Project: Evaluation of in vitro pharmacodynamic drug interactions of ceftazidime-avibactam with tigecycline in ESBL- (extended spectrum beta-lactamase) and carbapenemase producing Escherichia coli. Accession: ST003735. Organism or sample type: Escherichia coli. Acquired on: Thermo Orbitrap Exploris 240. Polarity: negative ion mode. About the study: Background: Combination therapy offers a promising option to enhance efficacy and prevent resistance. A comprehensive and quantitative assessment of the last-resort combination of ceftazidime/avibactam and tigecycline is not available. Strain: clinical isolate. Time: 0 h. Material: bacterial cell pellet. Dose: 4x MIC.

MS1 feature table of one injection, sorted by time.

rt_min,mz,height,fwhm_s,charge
6.71,121.089,1.4e6,4,-
6.73,127.001,1.7e5,95,-
6.74,61.018,2.1e6,4,-
6.74,121.089,2.0e6,2,-
6.75,288.193,5.2e5,7,1
6.75,264.149,3.6e5,6,1
6.75,291.168,2.4e5,7,1
6.77,116.072,1.0e6,4,-
6.78,304.097,1.2e5,9,1
6.81,132.868,4.7e5,16,-
6.81,136.863,1.3e5,14,-
6.82,116.072,1.8e6,3,-
6.82,176.826,1.6e5,4,-
6.83,61.018,1.9e6,4,-
6.84,213.125,2.1e5,6,1
6.85,61.018,2.1e6,12,-
6.86,203.092,3.1e5,14,-
6.88,146.966,1.7e6,9,-
6.88,73.030,7.3e5,26,-
6.88,155.002,3.2e5,39,-
6.89,119.947,1.7e5,30,-
6.89,219.066,1.3e5,14,-
6.90,173.831,9.2e4,3,-
6.90,179.047,7.6e4,13,-
6.91,134.895,8.2e5,9,-
6.91,136.892,2.3e5,17,-
6.91,198.075,7.3e4,15,-
6.92,120.085,4.5e5,9,-
6.93,143.035,1.1e5,3,-
6.94,73.030,7.2e5,14,-
6.94,156.991,4.1e5,3,-
6.94,356.172,1.7e5,17,-
6.95,121.086,9.2e4,7,-
6.96,135.895,9.6e4,16,-
6.97,171.066,3.7e5,3,-
6.97,194.906,1.8e5,14,-
6.98,176.826,1.3e5,7,-
6.98,116.929,1.0e5,18,-
6.99,146.966,1.5e6,4,-
6.99,141.017,1.4e6,4,-
7.00,61.018,2.0e6,4,-
7.00,171.834,8.5e4,4,-
7.01,171.067,7.1e5,3,1
7.01,209.949,5.4e5,3,1
7.01,103.040,3.0e5,4,1
7.01,169.834,1.5e5,4,-
7.02,208.935,3.0e5,9,-
7.02,163.841,2.7e5,4,-
7.02,167.837,1.8e5,3,-
7.02,235.954,9.9e4,6,-
7.04,165.838,2.4e5,6,-
7.04,286.912,1.5e5,4,-
7.04,190.860,1.2e5,9,-
7.04,232.925,8.3e4,4,-
7.04,192.857,7.9e4,9,-
7.04,167.835,7.5e4,6,-
7.05,141.017,2.1e6,3,-
7.05,61.018,2.0e6,2,-
7.06,119.073,6.6e5,3,-
7.07,158.939,9.7e4,42,-
7.10,119.073,1.8e6,3,-
7.12,89.025,4.7e5,14,-
7.12,176.826,3.7e5,7,-
7.15,73.030,4.8e5,4,-
7.15,158.989,7.8e4,21,-
7.16,283.029,1.0e5,16,-
7.17,114.056,1.3e6,6,-
7.17,173.831,3.0e5,8,-
7.17,136.863,1.4e5,16,-
7.19,247.923,1.2e5,9,-
7.20,249.920,1.5e5,9,-
7.20,179.038,1.2e5,31,-
7.21,146.966,9.6e5,7,-
7.21,156.991,9.6e5,18,-
7.21,254.937,3.9e5,10,1
7.21,252.940,3.1e5,9,-
7.21,118.070,1.5e5,13,-
7.21,251.918,8.1e4,7,-
7.22,217.003,1.6e6,16,1
7.22,114.056,1.5e6,8,1
7.22,197.852,7.2e5,14,1
7.22,195.855,6.3e5,14,-
7.22,173.831,4.3e5,3,-
7.22,73.030,4.2e5,36,-
7.22,261.085,1.2e5,11,-
7.23,61.018,2.1e6,3,-
7.23,171.834,4.7e5,11,-
7.23,235.974,4.1e5,16,-
7.23,160.842,3.9e5,4,-
7.23,202.026,2.9e5,18,1
7.23,234.976,2.7e5,16,1
7.23,244.966,9.7e4,13,-
7.23,258.933,8.1e4,9,-
7.24,240.970,2.2e5,14,1
7.24,201.848,1.2e5,12,-
7.26,247.944,3.1e5,6,-
7.26,367.893,1.8e5,3,-
7.26,365.896,1.7e5,3,-
7.26,261.893,1.5e5,6,-
7.26,297.869,1.3e5,5,-
7.26,263.890,1.1e5,7,-
7.26,299.866,9.1e4,2,-
7.26,170.839,7.7e4,4,-
7.27,153.869,6.2e5,5,-
7.27,137.105,5.5e5,22,-
7.27,193.816,1.7e5,4,-
7.27,514.673,9.5e4,17,-
7.29,61.018,2.2e6,8,1
7.29,201.802,2.9e5,4,-
7.29,249.941,1.9e5,7,-
7.29,242.927,1.3e5,4,-
7.29,86.000,9.5e4,60,-
7.29,157.863,7.3e4,4,-
7.30,134.895,1.7e6,8,-
7.30,164.836,9.5e5,2,-
7.30,155.866,4.6e5,4,-
7.30,134.865,4.6e5,22,-
7.30,136.892,4.4e5,32,-
7.30,134.866,3.4e5,8,-
7.30,190.859,2.3e5,5,-
7.30,155.911,2.3e5,2,-
7.30,178.823,2.0e5,6,-
7.30,187.861,1.8e5,6,-
7.30,135.895,1.7e5,9,-
7.30,189.858,1.6e5,5,-
7.30,192.857,1.5e5,4,-
7.30,154.869,8.3e4,5,-
7.31,176.826,1.5e6,7,-
7.31,175.828,3.3e5,7,-
7.31,329.153,2.9e5,6,1
7.31,229.083,2.7e5,5,1
7.31,183.931,2.7e5,2,-
7.31,136.863,2.2e5,12,-
7.31,159.905,2.1e5,2,-
7.31,241.031,1.8e5,6,-
7.31,243.028,7.3e4,6,-
7.32,132.868,8.1e5,9,-
7.32,189.862,3.3e5,3,-
7.32,191.859,2.1e5,3,-
7.32,294.179,2.0e5,6,-
7.32,328.169,8.4e4,5,-
7.32,193.854,8.2e4,3,-
7.33,128.892,2.2e6,2,-
7.33,167.835,1.6e6,4,-
7.33,174.827,1.1e6,7,-
7.33,257.819,1.1e6,4,-
7.33,255.822,1.0e6,4,-
7.33,166.837,9.5e5,5,-
7.33,164.836,6.1e5,14,-
7.33,161.842,4.8e5,28,-
7.33,259.816,3.4e5,4,-
7.33,186.925,2.2e5,5,-
7.33,158.847,2.0e5,13,-
7.33,265.038,1.9e5,4,-
7.33,169.832,1.8e5,4,-
7.33,219.846,1.3e5,5,-
7.33,221.843,1.1e5,4,-
7.33,207.979,8.6e4,4,-
7.33,96.970,8.2e4,9,-
7.34,166.835,1.4e6,4,-
7.34,159.906,1.1e6,5,1
7.34,132.886,7.9e5,2,-
7.34,194.906,3.8e5,4,-
7.34,159.845,3.8e5,29,-
7.34,170.836,3.0e5,5,-
7.34,212.996,2.0e5,5,1
7.34,179.956,1.7e5,8,1
7.34,206.975,1.0e5,4,-
7.34,240.015,7.8e4,4,-
7.34,171.832,7.4e4,6,-
7.35,92.928,8.1e5,4,-
7.35,299.972,8.7e4,6,-
7.38,154.934,2.7e5,31,-
7.38,134.884,1.9e5,11,-
7.39,60.017,2.2e6,3,-
7.39,61.018,1.7e6,13,-
7.42,129.893,4.1e5,11,-
7.43,60.017,1.9e6,4,-
7.43,146.867,1.6e5,40,-
7.45,206.049,2.5e5,5,-
7.45,292.946,7.6e4,14,-
7.46,134.895,9.1e5,11,-
7.46,276.932,5.3e5,17,-
7.46,314.906,3.3e5,19,-
7.46,336.899,2.0e5,20,-
7.46,257.925,1.9e5,17,-
7.46,187.090,1.7e5,3,-
7.46,380.906,1.2e5,16,-
7.46,170.911,1.2e5,33,-
7.47,92.928,1.5e6,16,-
7.47,312.909,8.4e5,20,-
7.47,258.921,7.0e5,15,-
7.47,329.923,2.8e5,18,-
7.47,277.978,1.4e5,17,-
7.47,259.921,1.2e5,16,-
7.47,277.931,9.5e4,15,-
7.48,330.919,1.1e6,18,1
7.48,94.925,9.0e5,16,-
7.48,172.958,7.7e5,15,-
7.48,276.978,7.4e5,21,-
